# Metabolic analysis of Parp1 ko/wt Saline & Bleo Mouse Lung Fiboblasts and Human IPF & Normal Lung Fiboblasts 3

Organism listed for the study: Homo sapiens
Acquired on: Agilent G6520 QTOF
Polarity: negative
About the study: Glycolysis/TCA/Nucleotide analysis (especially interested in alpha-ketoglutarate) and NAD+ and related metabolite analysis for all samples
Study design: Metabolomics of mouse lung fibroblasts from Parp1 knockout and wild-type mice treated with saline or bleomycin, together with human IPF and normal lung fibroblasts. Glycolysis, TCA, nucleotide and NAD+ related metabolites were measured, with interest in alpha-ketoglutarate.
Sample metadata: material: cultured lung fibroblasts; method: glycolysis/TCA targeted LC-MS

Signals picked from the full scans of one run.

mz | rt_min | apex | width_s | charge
862.566 | 1.98 | 1.3e3 | 12 | -
229.045 | 1.98 | 1.1e3 | 6 | -
752.542 | 2.00 | 2.9e3 | 4 | -
736.525 | 2.00 | 2.6e3 | 16 | -
896.637 | 2.00 | 2.6e3 | 20 | 1
854.612 | 2.00 | 2.2e3 | 18 | -
830.608 | 2.00 | 1.7e3 | 9 | 1
878.616 | 2.00 | 1.1e3 | 15 | -
392.262 | 2.00 | 1.1e3 | 9 | -
888.572 | 2.00 | 9.7e2 | 21 | 1
1017.221 | 2.00 | 9.6e2 | 6 | -
744.557 | 2.02 | 3.2e3 | 18 | 1
823.597 | 2.02 | 1.5e3 | 19 | -
880.622 | 2.02 | 9.7e2 | 7 | -
721.503 | 2.02 | 8.6e2 | 17 | -
882.643 | 2.02 | 7.3e2 | 7 | -
635.464 | 2.03 | 3.2e3 | 12 | 1
734.539 | 2.03 | 2.7e3 | 22 | -
647.462 | 2.03 | 2.6e3 | 25 | -
753.558 | 2.03 | 2.0e3 | 15 | -
832.619 | 2.03 | 2.0e3 | 17 | 1
626.707 | 2.03 | 1.8e3 | 23 | -
663.524 | 2.03 | 1.7e3 | 8 | -
818.305 | 2.03 | 1.6e3 | 18 | -
671.481 | 2.03 | 1.6e3 | 21 | -
384.308 | 2.03 | 9.8e2 | 30 | -
695.311 | 2.05 | 2.7e3 | 27 | -
690.575 | 2.05 | 2.4e3 | 17 | 1
859.687 | 2.05 | 2.3e3 | 16 | -
787.598 | 2.05 | 2.1e3 | 7 | -
786.607 | 2.05 | 2.1e3 | 18 | -
672.579 | 2.05 | 2.0e3 | 13 | -
663.510 | 2.05 | 1.8e3 | 9 | -
856.675 | 2.05 | 1.7e3 | 19 | -
640.549 | 2.05 | 1.7e3 | 22 | -
566.534 | 2.05 | 1.4e3 | 6 | -
584.516 | 2.05 | 1.0e3 | 7 | -
887.701 | 2.05 | 8.4e2 | 6 | -
608.537 | 2.05 | 8.0e2 | 8 | -
885.701 | 2.05 | 7.3e2 | 7 | -
